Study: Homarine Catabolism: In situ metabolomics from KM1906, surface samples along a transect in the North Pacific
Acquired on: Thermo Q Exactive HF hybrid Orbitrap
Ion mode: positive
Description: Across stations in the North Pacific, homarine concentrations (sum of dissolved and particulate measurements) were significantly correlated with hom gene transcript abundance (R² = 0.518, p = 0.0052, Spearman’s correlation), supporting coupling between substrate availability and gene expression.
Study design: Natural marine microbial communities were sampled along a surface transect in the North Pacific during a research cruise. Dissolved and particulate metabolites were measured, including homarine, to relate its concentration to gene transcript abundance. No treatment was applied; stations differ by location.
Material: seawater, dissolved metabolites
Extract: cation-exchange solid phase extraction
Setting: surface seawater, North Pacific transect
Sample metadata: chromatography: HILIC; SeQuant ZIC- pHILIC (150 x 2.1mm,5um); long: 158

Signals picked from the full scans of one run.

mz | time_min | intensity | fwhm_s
230.916 | 9.22 | 3.1e4 | 81
174.994 | 9.22 | 2.9e4 | 25
254.824 | 9.22 | 2.5e4 | 21
198.011 | 9.22 | 2.4e4 | 20
123.067 | 9.22 | 1.9e4 | 38
159.065 | 9.22 | 1.8e4 | 6
154.086 | 9.22 | 1.6e4 | 58
680.480 | 9.22 | 1.4e4 | 29
171.102 | 9.24 | 2.2e4 | 40
130.123 | 9.24 | 2.0e4 | 79
160.097 | 9.24 | 1.7e4 | 9
227.269 | 9.24 | 1.7e4 | 12
140.904 | 9.25 | 4.1e4 | 20
286.117 | 9.25 | 1.7e4 | 31
73.077 | 9.27 | 6.5e4 | 258
407.953 | 9.28 | 3.1e4 | 20
516.805 | 9.28 | 1.9e4 | 24
139.075 | 9.28 | 1.7e4 | 22
355.934 | 9.28 | 1.6e4 | 26
136.112 | 9.28 | 1.6e4 | 15
193.134 | 9.28 | 1.5e4 | 9
148.039 | 9.28 | 1.5e4 | 20
294.032 | 9.30 | 4.9e4 | 30
351.991 | 9.30 | 4.5e4 | 23
153.127 | 9.30 | 1.8e4 | 8
71.050 | 9.30 | 1.7e4 | 30
194.997 | 9.30 | 1.7e4 | 6
124.039 | 9.30 | 1.6e4 | 20
84.045 | 9.30 | 1.4e4 | 11
289.176 | 9.31 | 1.9e4 | 40
343.154 | 9.31 | 1.8e4 | 66
99.067 | 9.31 | 1.6e4 | 11
138.091 | 9.31 | 1.5e4 | 21
354.051 | 9.34 | 6.5e4 | 375
416.373 | 9.34 | 1.8e4 | 37
225.134 | 9.34 | 1.7e4 | 14
180.982 | 9.34 | 1.6e4 | 47
108.045 | 9.34 | 1.6e4 | 17
371.327 | 9.34 | 1.5e4 | 6
336.862 | 9.36 | 2.6e4 | 18
198.149 | 9.36 | 1.8e4 | 106
158.081 | 9.36 | 1.7e4 | 21
92.071 | 9.36 | 1.7e4 | 25
284.295 | 9.36 | 1.6e4 | 25
312.872 | 9.36 | 1.6e4 | 22
356.279 | 9.36 | 1.5e4 | 8
414.839 | 9.38 | 2.2e4 | 13
246.099 | 9.38 | 2.2e4 | 16
369.135 | 9.38 | 2.0e4 | 23
416.216 | 9.38 | 1.8e4 | 14
421.172 | 9.38 | 1.8e4 | 13
338.859 | 9.38 | 1.7e4 | 13
209.154 | 9.38 | 1.4e4 | 21
276.895 | 9.39 | 4.1e4 | 17
186.149 | 9.41 | 1.5e4 | 55
191.948 | 9.42 | 2.5e4 | 14
189.950 | 9.42 | 2.3e4 | 18
390.964 | 9.42 | 2.0e4 | 12
354.872 | 9.42 | 1.9e4 | 7
210.930 | 9.42 | 1.8e4 | 72
71.050 | 9.42 | 1.7e4 | 43
157.170 | 9.42 | 1.6e4 | 36
99.092 | 9.42 | 1.6e4 | 14
202.144 | 9.42 | 1.5e4 | 6
115.050 | 9.44 | 2.6e4 | 22
357.098 | 9.44 | 2.1e4 | 61
133.105 | 9.44 | 2.1e4 | 35
98.060 | 9.44 | 1.9e4 | 55
146.000 | 9.44 | 1.7e4 | 8
115.087 | 9.44 | 1.6e4 | 48
222.950 | 9.45 | 2.3e4 | 100
153.077 | 9.45 | 1.8e4 | 81
89.060 | 9.45 | 1.5e4 | 19
188.948 | 9.47 | 2.0e4 | 45
227.272 | 9.47 | 1.9e4 | 71
105.069 | 9.47 | 1.8e4 | 72
234.134 | 9.47 | 1.7e4 | 29
198.128 | 9.47 | 1.5e4 | 35
137.082 | 9.50 | 1.6e4 | 34
134.081 | 9.52 | 3.5e4 | 12
332.186 | 9.52 | 2.2e4 | 31
166.086 | 9.52 | 1.6e4 | 16
356.279 | 9.52 | 1.6e4 | 21
158.097 | 9.52 | 1.5e4 | 27
202.922 | 9.52 | 1.5e4 | 7
188.128 | 9.53 | 2.1e4 | 34
227.201 | 9.53 | 1.7e4 | 74
142.996 | 9.53 | 1.6e4 | 32
194.997 | 9.53 | 1.5e4 | 23
208.934 | 9.55 | 4.1e4 | 139
304.175 | 9.55 | 2.0e4 | 15
291.068 | 9.55 | 1.4e4 | 6
473.897 | 9.56 | 1.8e4 | 76
185.117 | 9.56 | 1.8e4 | 8
96.033 | 9.56 | 1.7e4 | 48
193.134 | 9.56 | 1.5e4 | 78
313.176 | 9.56 | 1.4e4 | 8
188.027 | 9.58 | 2.1e4 | 70
93.070 | 9.58 | 1.6e4 | 7
214.984 | 9.59 | 2.4e4 | 37
314.147 | 9.59 | 1.9e4 | 83
200.968 | 9.61 | 2.5e4 | 56
366.373 | 9.61 | 1.4e4 | 12
192.138 | 9.62 | 1.7e4 | 7
208.181 | 9.62 | 1.4e4 | 8
63.064 | 9.64 | 3.7e4 | 20
123.067 | 9.64 | 1.8e4 | 7
148.097 | 9.64 | 1.7e4 | 22
209.013 | 9.64 | 1.5e4 | 7
369.135 | 9.66 | 1.6e4 | 15
73.040 | 9.66 | 1.4e4 | 10
212.033 | 9.67 | 3.7e4 | 31
87.064 | 9.67 | 1.8e4 | 48
174.113 | 9.67 | 1.8e4 | 27
213.036 | 9.69 | 4.5e4 | 17
111.081 | 9.69 | 2.2e4 | 68
445.165 | 9.69 | 1.7e4 | 40
456.883 | 9.69 | 1.7e4 | 13
430.025 | 9.69 | 1.6e4 | 19
244.264 | 9.69 | 1.6e4 | 11
164.107 | 9.69 | 1.5e4 | 22
166.053 | 9.70 | 2.3e4 | 15
152.046 | 9.72 | 4.5e4 | 15
149.117 | 9.72 | 1.8e4 | 52
479.865 | 9.72 | 1.7e4 | 28
417.847 | 9.72 | 1.7e4 | 7
422.956 | 9.73 | 1.8e4 | 13
170.075 | 9.75 | 3.2e4 | 13
109.065 | 9.75 | 1.7e4 | 34
209.154 | 9.75 | 1.6e4 | 8
304.175 | 9.75 | 1.6e4 | 8
182.027 | 9.75 | 1.4e4 | 34
126.053 | 9.76 | 2.9e4 | 47
291.068 | 9.76 | 1.8e4 | 10
277.098 | 9.76 | 1.7e4 | 23
128.057 | 9.76 | 1.5e4 | 7
171.068 | 9.78 | 1.8e4 | 21
392.960 | 9.78 | 1.6e4 | 35
360.324 | 9.78 | 1.4e4 | 11
162.112 | 9.80 | 4.5e4 | 20
226.035 | 9.80 | 1.6e4 | 54
136.047 | 9.81 | 3.0e4 | 11
123.055 | 9.81 | 2.0e4 | 59
176.139 | 9.81 | 2.0e4 | 31
211.097 | 9.81 | 1.9e4 | 92
188.128 | 9.81 | 1.6e4 | 27
117.066 | 9.81 | 1.6e4 | 26
107.967 | 9.83 | 3.7e4 | 121
187.144 | 9.83 | 3.3e4 | 20
400.974 | 9.83 | 2.5e4 | 14
117.102 | 9.83 | 1.8e4 | 34
145.097 | 9.83 | 1.6e4 | 52
130.134 | 9.83 | 1.5e4 | 7
229.199 | 9.83 | 1.5e4 | 11
127.112 | 9.84 | 1.7e4 | 50
105.070 | 9.84 | 1.6e4 | 11
185.154 | 9.84 | 1.6e4 | 7
182.048 | 9.86 | 3.1e4 | 49
146.118 | 9.86 | 3.0e4 | 18
72.045 | 9.86 | 1.6e4 | 20
107.061 | 9.86 | 1.5e4 | 13
209.013 | 9.86 | 1.4e4 | 8
166.975 | 9.87 | 2.1e4 | 63
141.983 | 9.87 | 1.7e4 | 8
137.052 | 9.87 | 1.5e4 | 11
143.045 | 9.89 | 2.3e4 | 17
158.081 | 9.89 | 2.0e4 | 35
136.076 | 9.89 | 1.6e4 | 7
161.128 | 9.89 | 1.4e4 | 35
262.144 | 9.90 | 1.9e4 | 7
73.085 | 9.90 | 1.8e4 | 27
256.059 | 9.92 | 2.2e4 | 75
160.133 | 9.94 | 1.9e4 | 23
227.272 | 9.94 | 1.9e4 | 15
121.101 | 9.94 | 1.7e4 | 5
170.154 | 9.94 | 1.7e4 | 73
246.099 | 9.94 | 1.4e4 | 15
289.176 | 9.95 | 1.5e4 | 8
477.869 | 9.95 | 1.4e4 | 7
460.855 | 9.97 | 1.7e4 | 44
116.127 | 9.97 | 1.6e4 | 21
321.913 | 9.98 | 1.5e4 | 8
82.945 | 9.98 | 1.4e4 | 10
266.100 | 10.00 | 2.1e4 | 49
274.931 | 10.00 | 1.9e4 | 35
170.118 | 10.00 | 1.6e4 | 27
356.280 | 10.00 | 1.4e4 | 9
480.862 | 10.01 | 1.8e4 | 9
284.295 | 10.01 | 1.6e4 | 12
213.094 | 10.01 | 1.6e4 | 12
116.053 | 10.01 | 1.5e4 | 7
89.060 | 10.03 | 1.6e4 | 33
106.053 | 10.03 | 1.6e4 | 13
236.149 | 10.04 | 4.0e4 | 17
430.024 | 10.04 | 1.6e4 | 32
378.905 | 10.04 | 1.6e4 | 7
261.143 | 10.06 | 1.8e4 | 42
141.983 | 10.06 | 1.6e4 | 8
243.207 | 10.06 | 1.6e4 | 16
340.348 | 10.08 | 2.0e4 | 48
136.076 | 10.08 | 1.6e4 | 10
272.143 | 10.09 | 1.5e4 | 18
136.062 | 10.11 | 1.6e4 | 45
256.263 | 10.12 | 5.0e4 | 566
140.107 | 10.12 | 2.4e4 | 21
102.067 | 10.12 | 1.7e4 | 40
381.297 | 10.12 | 1.5e4 | 21
77.039 | 10.15 | 3.3e4 | 24
213.094 | 10.15 | 1.6e4 | 14
282.030 | 10.17 | 1.7e4 | 27
547.915 | 10.17 | 1.7e4 | 18
354.939 | 10.17 | 1.5e4 | 22
456.883 | 10.18 | 2.0e4 | 99
198.149 | 10.18 | 1.8e4 | 50
180.102 | 10.18 | 1.5e4 | 36
109.065 | 10.20 | 1.8e4 | 16
227.269 | 10.20 | 1.7e4 | 9
176.139 | 10.20 | 1.5e4 | 9
141.955 | 10.22 | 4.5e4 | 20
117.066 | 10.22 | 2.1e4 | 32
114.066 | 10.22 | 1.8e4 | 84
73.040 | 10.22 | 1.7e4 | 20
117.139 | 10.22 | 1.6e4 | 25
156.150 | 10.22 | 1.6e4 | 26
140.143 | 10.22 | 1.5e4 | 20
130.065 | 10.22 | 1.5e4 | 21
354.099 | 10.23 | 3.9e4 | 88
234.134 | 10.23 | 1.9e4 | 88
367.072 | 10.23 | 1.7e4 | 15
216.067 | 10.23 | 1.7e4 | 35
205.068 | 10.23 | 1.6e4 | 22
195.076 | 10.25 | 2.1e4 | 18
107.061 | 10.25 | 1.9e4 | 21
445.165 | 10.25 | 1.6e4 | 6
178.123 | 10.26 | 2.6e4 | 62
164.092 | 10.26 | 2.0e4 | 19
230.175 | 10.26 | 1.4e4 | 13
304.900 | 10.29 | 1.8e4 | 21
452.881 | 10.29 | 1.7e4 | 6
381.298 | 10.29 | 1.4e4 | 13
120.066 | 10.31 | 5.0e4 | 19
398.913 | 10.31 | 2.0e4 | 55
134.081 | 10.32 | 2.6e4 | 18
141.074 | 10.32 | 1.8e4 | 48
418.844 | 10.32 | 1.4e4 | 14
183.102 | 10.36 | 2.0e4 | 55
139.075 | 10.36 | 1.6e4 | 12
318.896 | 10.36 | 1.5e4 | 34
476.891 | 10.36 | 1.5e4 | 35
106.972 | 10.37 | 1.5e4 | 20
185.154 | 10.37 | 1.4e4 | 19
104.107 | 10.39 | 5.5e4 | 40
267.002 | 10.39 | 2.2e4 | 16
122.060 | 10.39 | 2.0e4 | 60
188.128 | 10.39 | 1.8e4 | 43
155.118 | 10.39 | 1.6e4 | 21
179.064 | 10.39 | 1.5e4 | 21
60.058 | 10.40 | 5.5e4 | 56
149.117 | 10.40 | 1.9e4 | 40
227.272 | 10.40 | 1.7e4 | 23
174.113 | 10.40 | 1.6e4 | 42
118.998 | 10.40 | 1.5e4 | 46
537.166 | 10.40 | 1.5e4 | 8
202.144 | 10.40 | 1.4e4 | 54
223.038 | 10.42 | 1.9e4 | 15
98.060 | 10.42 | 1.5e4 | 21
196.975 | 10.43 | 3.4e4 | 18
170.118 | 10.43 | 1.6e4 | 7
107.061 | 10.45 | 1.9e4 | 24
118.089 | 10.45 | 1.5e4 | 9
480.862 | 10.45 | 1.4e4 | 43
66.035 | 10.46 | 1.7e4 | 81
73.085 | 10.46 | 1.7e4 | 46
288.290 | 10.48 | 1.7e4 | 57
369.135 | 10.48 | 1.6e4 | 48
87.064 | 10.48 | 1.5e4 | 4
169.086 | 10.48 | 1.5e4 | 92
211.169 | 10.48 | 1.5e4 | 6
213.185 | 10.48 | 1.5e4 | 13
173.128 | 10.48 | 1.5e4 | 15
574.853 | 10.50 | 1.9e4 | 129
157.097 | 10.50 | 1.8e4 | 44
109.065 | 10.50 | 1.6e4 | 30
368.098 | 10.50 | 1.5e4 | 17
294.877 | 10.50 | 1.4e4 | 49
176.092 | 10.51 | 3.1e4 | 70
157.170 | 10.51 | 1.7e4 | 24
124.051 | 10.51 | 1.6e4 | 7
274.894 | 10.51 | 1.5e4 | 14
343.154 | 10.51 | 1.4e4 | 11
130.134 | 10.54 | 1.7e4 | 55
89.060 | 10.54 | 1.5e4 | 39
106.075 | 10.57 | 1.5e4 | 39
106.052 | 10.59 | 1.9e4 | 15
176.007 | 10.59 | 1.7e4 | 13
186.149 | 10.59 | 1.6e4 | 25
125.082 | 10.59 | 1.5e4 | 14
136.076 | 10.61 | 1.5e4 | 21
171.074 | 10.62 | 3.4e4 | 16
153.077 | 10.62 | 1.7e4 | 37
185.117 | 10.62 | 1.6e4 | 21
129.041 | 10.64 | 3.2e4 | 14
147.074 | 10.64 | 2.9e4 | 17
77.039 | 10.64 | 2.5e4 | 21
416.373 | 10.64 | 1.8e4 | 14
166.064 | 10.64 | 1.6e4 | 11
384.358 | 10.64 | 1.4e4 | 21
385.099 | 10.65 | 2.3e4 | 13
279.975 | 10.65 | 2.2e4 | 17
369.958 | 10.65 | 2.2e4 | 15
272.143 | 10.65 | 1.9e4 | 16
325.033 | 10.65 | 1.8e4 | 8
189.985 | 10.65 | 1.8e4 | 16
214.003 | 10.67 | 5.7e4 | 17
60.058 | 10.67 | 5.3e4 | 12
215.037 | 10.67 | 3.3e4 | 15
252.144 | 10.67 | 2.2e4 | 69
193.056 | 10.67 | 1.9e4 | 13
227.269 | 10.67 | 1.6e4 | 18
547.916 | 10.67 | 1.6e4 | 28
303.050 | 10.67 | 1.5e4 | 8
140.021 | 10.68 | 1.8e4 | 36
154.025 | 10.68 | 1.6e4 | 13
319.930 | 10.68 | 1.5e4 | 16
529.928 | 10.70 | 2.4e4 | 19
130.123 | 10.71 | 1.8e4 | 53
252.046 | 10.71 | 1.6e4 | 12
129.091 | 10.71 | 1.4e4 | 14
417.847 | 10.75 | 1.6e4 | 63
71.050 | 10.76 | 1.8e4 | 36
294.877 | 10.78 | 1.8e4 | 41
98.060 | 10.78 | 1.5e4 | 24
101.108 | 10.79 | 3.7e4 | 138
274.932 | 10.79 | 2.2e4 | 37
246.099 | 10.79 | 1.5e4 | 28
384.358 | 10.81 | 1.7e4 | 27
152.128 | 10.81 | 1.6e4 | 42
209.154 | 10.81 | 1.5e4 | 27
192.138 | 10.81 | 1.4e4 | 23
156.077 | 10.82 | 6.5e4 | 36
536.781 | 10.82 | 1.7e4 | 8
131.082 | 10.82 | 1.5e4 | 18
288.290 | 10.84 | 2.1e4 | 18
159.065 | 10.84 | 1.8e4 | 60
158.118 | 10.84 | 1.6e4 | 54
158.096 | 10.84 | 1.5e4 | 20
212.165 | 10.85 | 1.7e4 | 43
227.270 | 10.85 | 1.6e4 | 19
106.972 | 10.85 | 1.5e4 | 44
452.881 | 10.85 | 1.5e4 | 16
248.164 | 10.85 | 1.4e4 | 9
171.051 | 10.87 | 3.1e4 | 18
179.056 | 10.87 | 2.7e4 | 22
357.098 | 10.87 | 1.7e4 | 29
158.081 | 10.87 | 1.5e4 | 54
132.066 | 10.89 | 2.1e4 | 19
332.186 | 10.89 | 1.6e4 | 47
179.074 | 10.90 | 4.5e4 | 15
177.030 | 10.90 | 2.4e4 | 21
198.060 | 10.90 | 2.4e4 | 16
115.087 | 10.90 | 1.9e4 | 50
89.035 | 10.90 | 1.8e4 | 21
136.076 | 10.92 | 1.6e4 | 27
278.203 | 10.92 | 1.5e4 | 7
134.100 | 10.95 | 2.8e4 | 17
343.054 | 10.95 | 2.7e4 | 16
212.040 | 10.95 | 2.1e4 | 10
332.985 | 10.96 | 2.1e4 | 15
256.059 | 10.96 | 1.6e4 | 34
166.064 | 10.96 | 1.5e4 | 10
105.069 | 10.96 | 1.4e4 | 31
170.118 | 10.98 | 1.5e4 | 16
213.074 | 10.98 | 1.5e4 | 12
89.060 | 10.98 | 1.5e4 | 8
164.107 | 10.98 | 1.5e4 | 10
185.117 | 10.98 | 1.4e4 | 13
188.027 | 10.99 | 1.5e4 | 15
124.041 | 11.01 | 1.6e4 | 62
368.097 | 11.03 | 1.5e4 | 14
284.295 | 11.03 | 1.4e4 | 44
183.160 | 11.04 | 3.0e4 | 109
84.058 | 11.04 | 2.4e4 | 69
120.081 | 11.04 | 2.1e4 | 9
460.854 | 11.04 | 1.7e4 | 45
680.482 | 11.04 | 1.6e4 | 9
96.056 | 11.06 | 5.3e4 | 13
85.051 | 11.06 | 4.1e4 | 15
120.056 | 11.06 | 4.0e4 | 17
69.045 | 11.06 | 3.6e4 | 17
123.055 | 11.06 | 3.0e4 | 14
86.097 | 11.06 | 2.4e4 | 32
108.045 | 11.06 | 2.1e4 | 16
144.081 | 11.06 | 2.0e4 | 24
322.867 | 11.06 | 1.8e4 | 23
136.062 | 11.06 | 1.8e4 | 76
150.091 | 11.06 | 1.7e4 | 16
110.072 | 11.07 | 4.9e4 | 89
159.022 | 11.07 | 2.7e4 | 4
106.065 | 11.07 | 2.2e4 | 10
125.082 | 11.07 | 2.2e4 | 39
